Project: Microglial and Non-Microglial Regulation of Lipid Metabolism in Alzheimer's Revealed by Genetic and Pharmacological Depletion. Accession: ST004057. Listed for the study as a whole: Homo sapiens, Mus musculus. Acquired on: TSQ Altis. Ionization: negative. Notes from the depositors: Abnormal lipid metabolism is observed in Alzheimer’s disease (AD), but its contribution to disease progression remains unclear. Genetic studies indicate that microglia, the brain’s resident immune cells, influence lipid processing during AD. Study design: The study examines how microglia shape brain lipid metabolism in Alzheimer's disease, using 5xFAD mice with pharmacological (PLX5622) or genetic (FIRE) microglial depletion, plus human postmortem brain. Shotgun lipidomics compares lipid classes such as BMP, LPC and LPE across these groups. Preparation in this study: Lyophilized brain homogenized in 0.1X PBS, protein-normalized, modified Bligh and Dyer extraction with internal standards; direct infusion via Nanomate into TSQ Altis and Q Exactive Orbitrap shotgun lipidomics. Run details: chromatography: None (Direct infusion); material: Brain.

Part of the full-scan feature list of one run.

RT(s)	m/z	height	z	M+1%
2	665.4	3.3e4	-	-
2	654.2	2.8e4	-	-
2	805.5	3.4e4	-	-
2	980.4	2.8e4	-	-
2	619.7	1.9e4	-	-
3	953.1	3.7e4	-	-
3	996.5	2.3e4	-	-
3	656.6	1.0e4	-	-
4	659.3	3.2e4	-	-
4	734.4	2.0e4	-	-
5	621.2	4.6e4	-	-
5	923.4	4.0e4	-	-
5	620.3	3.5e4	-	-
5	608.9	3.5e4	-	-
5	636.3	3.3e4	-	-
5	903.7	3.0e4	-	-
5	610.3	2.5e4	-	-
5	644.9	2.4e4	-	-
5	928.4	2.4e4	-	-
5	668.3	2.4e4	-	-
5	955.2	2.0e4	-	-
6	889.1	3.7e4	-	-
6	606.4	3.5e4	-	-
6	743.9	3.3e4	-	-
6	930.5	2.1e4	-	-
6	629.9	1.4e4	-	-
6	957.7	1.2e4	-	-
6	615.5	6.5e3	-	-
6	892.8	4.9e4	-	-
6	684.2	3.3e4	-	-
6	730.6	3.1e4	-	-
6	826.2	2.6e4	-	-
6	606.9	2.0e4	-	-
6	734.0	1.8e4	-	-
6	614.1	9.2e3	-	-
7	739.8	2.7e4	1	47
7	682.7	2.2e4	-	-
8	613.5	1.5e4	-	-
8	783.5	1.3e4	-	-
8	643.7	7.3e3	-	-
9	619.3	2.4e4	-	-
9	690.1	1.6e4	-	-
9	664.8	1.0e4	-	-
10	602.5	2.4e4	-	-
10	718.3	2.2e4	-	-
10	760.0	2.0e4	-	-
10	732.5	1.8e4	-	-
10	695.1	1.6e4	-	-
10	703.9	1.2e4	-	-
10	646.2	1.1e4	-	-
10	911.2	8.8e3	-	-
10	615.9	5.7e4	1	24
10	625.2	4.8e4	1	15
10	615.2	3.8e4	-	-
10	701.2	3.5e4	-	-
10	654.1	3.3e4	-	-
10	609.2	3.1e4	-	-
10	915.6	2.9e4	-	-
10	638.2	2.2e4	-	-
10	985.5	2.0e4	-	-
10	903.4	1.9e4	-	-
10	829.7	1.7e4	-	-
10	606.0	1.2e4	-	-
10	623.0	1.0e4	-	-
11	822.8	4.5e4	-	-
11	716.0	3.9e4	-	-
11	721.8	2.5e4	-	-
11	639.3	2.1e4	-	-
11	640.2	2.0e4	-	-
11	805.9	2.0e4	-	-
11	927.1	1.9e4	-	-
11	974.6	1.6e4	1	75
11	801.1	1.5e4	-	-
11	759.1	1.5e4	-	-
11	614.5	1.4e4	-	-
11	681.9	1.3e4	-	-
12	787.8	4.4e4	-	-
12	833.3	3.1e4	-	-
12	754.0	2.7e4	-	-
12	695.6	1.9e4	-	-
12	692.5	1.3e4	-	-
12	805.2	1.3e4	-	-
12	799.9	1.2e4	-	-
12	958.0	1.2e4	-	-
13	895.6	2.0e4	-	-
13	612.7	1.5e4	-	-
13	643.5	5.3e3	-	-
14	776.8	3.4e4	-	-
14	918.9	2.9e4	-	-
14	786.0	2.0e4	-	-
14	644.4	1.8e4	-	-
14	988.4	1.7e4	-	-
14	859.1	1.6e4	-	-
14	707.4	1.3e4	-	-
14	642.1	7.6e3	-	-
14	905.8	2.7e4	-	-
14	666.2	1.3e4	-	-
14	648.0	1.2e4	-	-
15	824.8	3.4e4	-	-
15	868.9	2.3e4	-	-
